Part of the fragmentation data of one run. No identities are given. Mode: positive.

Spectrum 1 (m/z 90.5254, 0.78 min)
88.0216: 700
87.0022: 163
84.0438: 53
79.0155: 999

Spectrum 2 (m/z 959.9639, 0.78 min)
959.9695: 999
957.9993: 255
957.9562: 181
944.7474: 168
933.7006: 329
889.2917: 34
866.5358: 80
841.8409: 221
834.7261: 309
829.6559: 154
812.2872: 34
807.6644: 382
768.8449: 268
730.7073: 248
724.5721: 174
665.6570: 282
658.1686: 87
628.1201: 215
338.9256: 275

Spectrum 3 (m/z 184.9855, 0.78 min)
180.0275: 473
176.0641: 490
171.9702: 490
167.9758: 651
167.1046: 455
162.0087: 883
161.9688: 999
151.9969: 651
145.1919: 606
143.9975: 482
143.9568: 562
142.0587: 500
140.9943: 544
134.9623: 508
125.9871: 455
119.9740: 490
117.9838: 642
116.9704: 500
113.9623: 500
101.9523: 553
99.9681: 508
84.9613: 464

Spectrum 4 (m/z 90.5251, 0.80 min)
90.5285: 297
88.0226: 999
81.5206: 316
80.0905: 66
79.6782: 193
79.5150: 80
79.0182: 335

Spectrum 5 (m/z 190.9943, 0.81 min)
169.9734: 114
168.9812: 216
168.0375: 104
167.9767: 999
167.1855: 135
166.9799: 95
156.1327: 104
151.9649: 116
149.9684: 354
146.0699: 93
146.0459: 154
144.0007: 123
139.9807: 475
136.9558: 102
130.0781: 126
125.9830: 130
122.9672: 112
118.9634: 100
115.9661: 100
113.0599: 133
98.9572: 112
87.0466: 93

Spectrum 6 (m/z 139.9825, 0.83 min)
139.9817: 999
126.9745: 127
126.9588: 234
121.9704: 165
117.9832: 19
117.9616: 85
116.9683: 403
108.9585: 131
98.9552: 219
97.0696: 158
91.0294: 73
82.0250: 311

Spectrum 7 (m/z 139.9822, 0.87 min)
139.9835: 999
133.9822: 162
122.9649: 130
121.9748: 114
121.1002: 105
121.0718: 103
121.0412: 75
119.9935: 110
118.0436: 114
117.9682: 153
116.9644: 245
115.9759: 142
112.0452: 89
100.0240: 123
98.9537: 254
97.9935: 144
82.0246: 117

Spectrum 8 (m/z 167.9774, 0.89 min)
167.9779: 999
166.0947: 263
164.9513: 378
162.0203: 295
154.9128: 384
152.0948: 295
149.9644: 487
144.9941: 275
143.9653: 455
139.9820: 230
126.9721: 211
126.9475: 307
125.9838: 371
125.0928: 237
120.9099: 384
116.9702: 403
108.9397: 218
108.0885: 410
105.9773: 378
98.9512: 269
84.9597: 596
80.9486: 480

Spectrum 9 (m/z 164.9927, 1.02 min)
149.1056: 999
141.9789: 736
131.0206: 193
124.0856: 946
118.9415: 613

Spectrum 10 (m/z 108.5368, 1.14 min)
106.0292: 999
98.9887: 876
97.9883: 964
97.0498: 280
97.0288: 561

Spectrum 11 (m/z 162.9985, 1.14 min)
162.9959: 369
160.9994: 402
160.0422: 771
144.0034: 608
141.9802: 500
140.0405: 423
140.0230: 261
139.9814: 999
134.9782: 358
128.9873: 565
127.0751: 141
125.9592: 543
121.9692: 109
84.9648: 652

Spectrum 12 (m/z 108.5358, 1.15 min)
106.0329: 754
100.8568: 265
98.9499: 245
97.0272: 999
95.0137: 245
90.9481: 510
88.0175: 438
87.0038: 683
86.0034: 652
84.9575: 459
77.9992: 693

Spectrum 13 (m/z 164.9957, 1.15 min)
162.9984: 878
155.0636: 844
146.9336: 930
141.9774: 637
141.0553: 551
140.9821: 758
125.0726: 896
124.0835: 999
123.0816: 947
106.0312: 930
84.9593: 965

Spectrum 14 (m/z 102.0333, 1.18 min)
98.0275: 259
97.9921: 124
97.1055: 71
97.0291: 484
91.0291: 202
90.0208: 212
88.0222: 999
84.9577: 198
84.0781: 64
79.0169: 763

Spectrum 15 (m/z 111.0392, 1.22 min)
100.0379: 62
99.0139: 489
97.0276: 999
96.0108: 273
96.0082: 335
94.0260: 309
91.0273: 340
90.0058: 237
88.0213: 314
87.0049: 288
77.9957: 196

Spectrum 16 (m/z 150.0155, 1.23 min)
150.0118: 406
147.0469: 603
146.0264: 614
133.0081: 552
132.0006: 614
131.9737: 552
128.0204: 416
123.0816: 603
122.0186: 281
114.9853: 468
114.9447: 94
110.0213: 999
90.9382: 541

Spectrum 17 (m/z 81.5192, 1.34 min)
79.0167: 999
77.1412: 109

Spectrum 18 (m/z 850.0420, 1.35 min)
850.0436: 640
810.0208: 421
808.0056: 999
764.7805: 351
756.8234: 289
753.9656: 312
745.7556: 281
715.9908: 375
705.8500: 562
703.9338: 312
685.5874: 336
655.9694: 336
645.8010: 281
633.8773: 328
620.9643: 328
565.6037: 460
523.9720: 273
503.1842: 320
479.8815: 375
451.3473: 312
299.9275: 429
262.0559: 367

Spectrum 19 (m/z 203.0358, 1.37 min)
192.0192: 392
184.9661: 304
180.1230: 519
179.0094: 392
178.9774: 362
163.0126: 500
162.0073: 411
160.9714: 353
158.9748: 588
158.0661: 539
155.9759: 255
155.1328: 362
145.0022: 480
143.9952: 999
139.9852: 588
130.0892: 284
128.9488: 382
127.0077: 500
125.0325: 353
103.9491: 421
97.9882: 558
87.0446: 578

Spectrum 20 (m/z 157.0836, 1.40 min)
157.0852: 999
145.0548: 373
144.9806: 460
139.1231: 103
116.9807: 460
111.9671: 365
106.9904: 404

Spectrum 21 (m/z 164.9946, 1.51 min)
164.9976: 180
158.9879: 638
152.0019: 763
147.9722: 638
146.9870: 430
141.9775: 999
136.9537: 597
125.0685: 569
124.0869: 361
123.1239: 69
118.9397: 597
96.9600: 777
84.9614: 791

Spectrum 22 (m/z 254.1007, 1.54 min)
249.0800: 339
243.1600: 571
239.1525: 419
235.1113: 437
233.2675: 45
214.0143: 277
213.0062: 339
211.9453: 384
207.0363: 482
204.7740: 45
194.0860: 161
189.0120: 330
177.0098: 500
172.0980: 999
156.9761: 633
133.0978: 312
123.1238: 508
116.9660: 428
99.1135: 500
98.9889: 473
98.9750: 500
86.0571: 410

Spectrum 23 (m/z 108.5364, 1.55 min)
98.9176: 639
98.0186: 999
97.0245: 679
96.0068: 759
87.0003: 573
86.0257: 599
77.9959: 826

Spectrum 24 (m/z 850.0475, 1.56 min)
850.0485: 210
809.0038: 215
808.0086: 999
776.6649: 232
765.1719: 331
747.3591: 292
741.4410: 281
675.9688: 237
671.1514: 292
647.4905: 292
610.4130: 210
556.8345: 243
550.2438: 287
538.0420: 248
431.9455: 248
415.6969: 276
397.9930: 348
360.8646: 409
246.9258: 281
183.0948: 243
153.0723: 348
82.0219: 221

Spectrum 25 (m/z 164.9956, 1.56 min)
164.9949: 483
162.0052: 494
149.0769: 395
148.9677: 604
147.9865: 516
142.9843: 296
142.0017: 648
141.9757: 538
139.9809: 472
135.1008: 121
128.9807: 582
128.1016: 560
124.0828: 483
123.9658: 560
122.9694: 450
93.9934: 999

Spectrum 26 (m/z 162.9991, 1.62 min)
162.9954: 215
149.9798: 406
143.9969: 271
140.9778: 56
140.0092: 350
139.9822: 999
138.9841: 378
135.9689: 308
130.0571: 275
127.0328: 266
125.9818: 224
123.9592: 65
122.9739: 243
121.9684: 196
118.9462: 205
106.0294: 257
98.0712: 168
84.9587: 275

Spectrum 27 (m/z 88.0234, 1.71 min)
88.0737: 945
87.0430: 999

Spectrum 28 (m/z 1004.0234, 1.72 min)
945.7314: 193
945.0015: 187
944.9623: 251
944.2096: 239
944.0826: 412
943.9963: 999
943.1469: 258
930.9991: 200
922.8638: 213
906.9158: 361
885.1226: 219
881.1285: 277
858.4722: 206
767.9190: 284
762.5511: 239
757.7548: 200
670.5905: 393
557.0131: 329
491.9165: 232
482.1235: 277
225.1051: 271
223.0991: 367

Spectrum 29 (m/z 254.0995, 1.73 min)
254.0972: 557
248.2306: 77
246.9917: 672
239.1510: 663
235.0109: 355
218.1058: 528
212.0108: 423
196.9133: 48
194.0723: 432
192.1025: 375
186.0066: 567
180.0170: 394
176.0959: 577
173.1063: 413
172.1042: 999
164.9644: 375
151.0987: 500
117.9271: 48
115.0773: 451
111.0815: 682

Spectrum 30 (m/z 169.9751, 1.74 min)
169.9762: 999
150.9643: 463
144.1684: 622
141.9813: 796
141.0723: 463
109.0644: 492
107.9605: 593

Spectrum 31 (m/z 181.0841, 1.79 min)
181.0854: 999
179.0340: 289
177.9782: 398
168.9927: 539
164.0005: 476
162.0105: 304
159.9734: 976
158.9791: 343
157.9892: 827
144.0586: 242
141.9573: 960
140.9613: 289
140.0446: 320
139.9787: 421
139.9633: 359
121.9706: 351
116.9640: 398
113.9603: 382
113.0537: 328
97.9687: 921
95.9719: 382

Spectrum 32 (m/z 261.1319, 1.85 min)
261.1286: 999
252.0542: 242
248.9453: 190
243.0053: 142
233.9697: 138
222.0107: 157
221.0460: 160
220.9810: 183
219.9920: 250
217.9620: 205
217.0793: 194
203.0375: 246
201.9969: 164
201.9559: 183
196.9831: 212
187.1146: 149
167.0239: 171
155.0566: 239
143.9964: 239
141.0558: 209
107.0802: 138
101.9523: 205

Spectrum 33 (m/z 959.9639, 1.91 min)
959.9739: 999
893.0959: 305
888.8765: 284
881.6006: 305
861.1362: 284
849.2464: 319
842.9717: 243
808.5742: 534
775.9561: 409
773.7866: 264
737.7105: 333
719.4487: 416
717.7219: 416
658.1735: 257
653.9113: 395
629.2117: 278
628.8477: 319
609.3820: 284
585.7245: 278
565.3918: 347
547.1516: 354
339.3795: 333

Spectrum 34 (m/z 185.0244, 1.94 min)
180.0166: 469
168.9718: 442
167.9705: 433
163.1138: 539
161.9671: 407
159.9693: 389
152.0458: 451
149.1108: 336
145.0049: 433
144.0632: 398
144.0007: 999
139.9879: 371
138.1263: 380
127.9733: 513
122.9737: 407
115.0408: 628
114.9641: 557
109.0684: 539
102.9705: 345
100.9668: 407
84.9613: 504
84.9411: 354

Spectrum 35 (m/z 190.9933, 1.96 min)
168.9797: 159
167.9771: 999
166.9815: 209
160.0520: 69
155.1080: 96
152.9907: 78
151.0566: 72
149.9662: 265
148.9697: 85
147.0202: 97
139.9828: 147
134.0096: 63
130.9750: 88
128.0517: 66
126.9482: 75
125.9831: 81
116.9678: 104
111.0413: 78
107.9532: 79
88.0379: 72
84.9592: 81
80.9484: 91

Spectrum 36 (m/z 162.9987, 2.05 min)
162.9959: 645
149.9735: 254
144.9519: 391
143.9936: 379
140.9867: 261
140.9701: 112
139.9821: 999
127.9617: 192
126.9606: 316
123.9499: 192
121.9690: 608
120.9905: 292
119.0325: 298
99.9661: 316

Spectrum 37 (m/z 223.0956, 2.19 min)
223.0929: 999
216.1927: 316
206.0593: 367
205.0559: 294
197.0333: 191
187.0684: 463
181.9908: 338
181.9722: 529
163.1106: 338
161.9244: 37
159.9671: 455
159.9470: 220
156.1131: 37
151.9774: 301
144.0062: 455
141.9592: 478
137.1283: 382
123.0798: 345
94.0282: 154

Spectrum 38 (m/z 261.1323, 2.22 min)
261.1320: 999
243.9479: 140
242.1502: 132
242.1007: 214
235.0989: 171
234.9495: 113
221.0546: 124
218.0790: 132
218.0584: 241
214.8846: 167
210.0738: 202
203.0348: 276
202.0064: 144
192.9960: 225
191.0033: 136
184.8043: 120
183.0355: 128
162.0051: 159
145.9233: 159
143.9933: 257
143.1054: 109
98.9729: 140

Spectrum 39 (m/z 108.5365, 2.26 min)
98.9472: 122
96.0067: 999
77.9993: 864

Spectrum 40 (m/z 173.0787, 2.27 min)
173.0804: 999
162.9427: 594
156.0978: 369
155.0745: 567
154.0922: 522
150.0122: 837
143.8508: 405
140.0372: 531
135.0845: 297
132.0400: 549
132.0012: 333
128.0137: 360
114.1086: 306
99.0402: 522
87.0466: 486

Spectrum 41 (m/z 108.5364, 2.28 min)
98.9335: 325
98.0160: 649
97.0301: 999
96.0107: 500
88.0233: 524
87.0040: 799
85.9114: 62
84.9576: 500

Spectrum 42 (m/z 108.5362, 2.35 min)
106.0332: 999
97.0282: 882
90.9439: 849
88.0362: 250
88.0223: 766
86.0071: 882
79.0157: 866

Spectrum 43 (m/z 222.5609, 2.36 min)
220.0533: 731
211.0546: 792
206.0359: 548
204.9330: 670
204.0203: 853
203.0418: 999
198.9659: 719
194.9453: 670
191.0783: 901
189.1265: 536
183.0622: 743
179.9951: 512
175.1311: 512
171.0688: 646
164.1172: 646
159.0827: 743
157.9688: 682
153.0499: 621
151.0763: 731
137.0581: 731
132.0240: 560
97.9922: 695

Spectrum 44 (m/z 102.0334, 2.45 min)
98.9730: 99
97.0127: 242
88.0219: 999
84.9558: 390
83.9508: 215
79.0161: 314

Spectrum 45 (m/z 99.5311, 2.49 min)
98.0181: 999
97.0286: 924
92.8827: 75
88.0215: 328
87.0041: 671

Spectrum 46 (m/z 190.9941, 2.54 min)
182.1035: 115
179.0631: 142
171.0796: 140
170.0773: 109
169.9788: 105
168.9862: 330
168.0737: 208
167.9801: 999
166.9836: 158
159.0706: 103
157.9941: 144
153.0429: 131
149.9677: 348
139.9781: 131
127.9509: 135
126.9656: 103
126.9499: 127
125.9817: 103
124.9617: 140
123.9680: 113
122.8879: 111
87.0430: 140

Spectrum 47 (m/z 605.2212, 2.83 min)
605.2216: 999
590.2056: 225
567.0341: 171
560.0584: 171
521.1194: 164
507.9689: 181
488.2463: 158
455.1495: 168
445.1918: 208
423.0138: 161
383.0564: 158
372.0007: 201
367.1276: 184
323.0624: 201
320.1032: 178
305.1258: 171
241.1124: 168
239.0791: 168
235.1147: 201
215.0629: 178
195.1097: 161
181.0498: 158

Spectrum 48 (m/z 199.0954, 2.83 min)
199.0953: 999
188.0677: 283
183.1328: 216
182.9902: 330
176.9624: 201
175.0265: 299
159.9759: 335
158.9608: 340
158.0068: 252
156.0759: 299
153.0234: 232
140.0446: 371
127.0732: 335
127.0374: 221
123.0468: 299
113.9879: 268
109.0645: 247
106.9898: 180
105.0878: 278
99.0444: 180
95.0839: 371
94.0784: 175

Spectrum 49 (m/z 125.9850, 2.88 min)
124.0030: 401
116.9699: 385
115.0640: 565
102.9702: 352
98.0118: 508
84.9594: 999

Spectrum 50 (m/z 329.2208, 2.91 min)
329.2175: 854
320.1002: 640
312.2415: 669
298.1170: 572
287.1286: 892
255.1008: 999
241.0047: 582
237.0977: 621
234.0918: 553
227.1147: 601
225.9806: 534
223.0763: 931
221.2238: 669
221.0967: 854
196.1779: 630
194.0700: 562
165.0643: 582
161.0657: 534
151.0778: 534
143.0418: 534
137.0577: 611
125.0932: 951

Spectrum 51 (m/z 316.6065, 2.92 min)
305.0986: 999
297.1052: 401
296.0801: 421
281.1401: 355
275.0912: 421
275.0133: 427
265.0459: 598
261.1245: 401
253.9554: 408
249.0650: 368
237.0855: 368
224.0760: 467
217.0593: 401
198.0677: 453
192.0533: 500
171.0047: 401
159.0710: 375
157.0364: 388
149.0548: 388
113.0666: 394
102.0529: 408
99.0782: 355

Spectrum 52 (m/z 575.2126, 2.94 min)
575.2146: 999
573.1924: 102
506.1748: 112
495.1424: 91
474.7021: 129
467.9213: 120
446.1356: 137
438.1092: 95
377.1500: 95
363.9013: 147
355.2155: 162
353.1912: 89
283.1473: 89
274.9179: 104
267.8630: 110
265.1011: 141
251.1259: 110
250.1210: 145
249.1123: 116
223.1444: 191
161.0961: 102
157.0639: 104

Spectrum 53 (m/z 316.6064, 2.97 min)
311.0510: 274
305.0983: 999
297.9069: 288
289.0583: 292
286.0275: 324
282.1370: 288
271.1489: 257
271.1031: 261
260.0776: 283
258.0743: 315
251.0766: 252
249.1090: 270
240.0802: 324
234.1643: 342
201.0189: 243
193.0212: 270
178.0006: 338
167.0688: 234
160.0702: 261
148.0495: 279
144.0848: 396
123.1150: 239

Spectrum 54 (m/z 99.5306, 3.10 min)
97.0285: 999
88.0241: 654

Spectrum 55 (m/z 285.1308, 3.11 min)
285.1335: 999
283.2646: 344
278.1563: 357
271.1383: 265
267.1200: 298
266.1418: 278
248.8567: 331
243.0882: 251
241.0651: 344
240.9386: 503
240.1954: 304
198.0554: 291
197.7785: 199
183.1025: 245
182.0709: 265
181.1920: 212
178.1327: 331
153.1237: 437
128.0901: 370
124.0895: 318
121.0979: 397
84.0400: 212

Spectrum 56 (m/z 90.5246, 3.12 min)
90.5272: 456
88.5237: 979
88.0220: 811
85.5173: 469
79.0163: 999
78.8144: 422
76.5121: 261

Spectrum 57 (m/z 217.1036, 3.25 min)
209.0864: 811
199.9458: 622
199.0977: 854
194.9508: 666
190.0271: 478
189.9230: 695
186.0061: 420
174.9575: 999
174.1458: 666
173.0560: 970
167.9471: 666
158.0862: 536
157.1203: 768
151.1007: 420
137.0961: 884
129.9804: 565
119.0847: 811
107.0861: 782
98.9906: 594
97.0615: 420

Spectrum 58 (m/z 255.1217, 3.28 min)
255.1193: 999
250.9437: 79
239.1520: 70
237.1487: 75
232.0722: 111
225.1047: 91
222.0990: 84
219.1443: 75
214.0081: 69
213.1045: 73
210.8553: 111
210.0276: 67
203.1353: 81
201.8367: 75
195.0897: 72
172.1008: 244
153.9762: 85
141.9991: 79
139.1469: 79
133.0884: 85
112.0851: 90
107.0491: 79

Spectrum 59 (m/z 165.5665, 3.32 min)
163.0631: 421
157.0137: 330
155.9815: 429
153.9693: 305
153.0505: 116
148.0860: 223
144.0015: 520
142.8182: 182
141.9712: 264
140.0564: 553
138.9832: 149
135.9088: 41
125.9883: 999
125.0530: 83
125.0353: 363
124.0884: 619
120.0875: 677
114.9686: 41
84.9596: 223
82.0257: 479

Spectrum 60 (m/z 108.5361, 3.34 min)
108.5355: 436
106.5150: 546
98.5112: 735
97.9904: 282
97.5167: 999
88.0270: 461
86.0238: 555
78.5588: 316
76.8482: 43

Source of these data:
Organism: Homo sapiens
Acquired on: maXis
Preparation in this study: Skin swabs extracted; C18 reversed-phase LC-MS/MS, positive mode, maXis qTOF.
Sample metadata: method: C18 reversed-phase, positive mode, maXis; material: skin swab
Study: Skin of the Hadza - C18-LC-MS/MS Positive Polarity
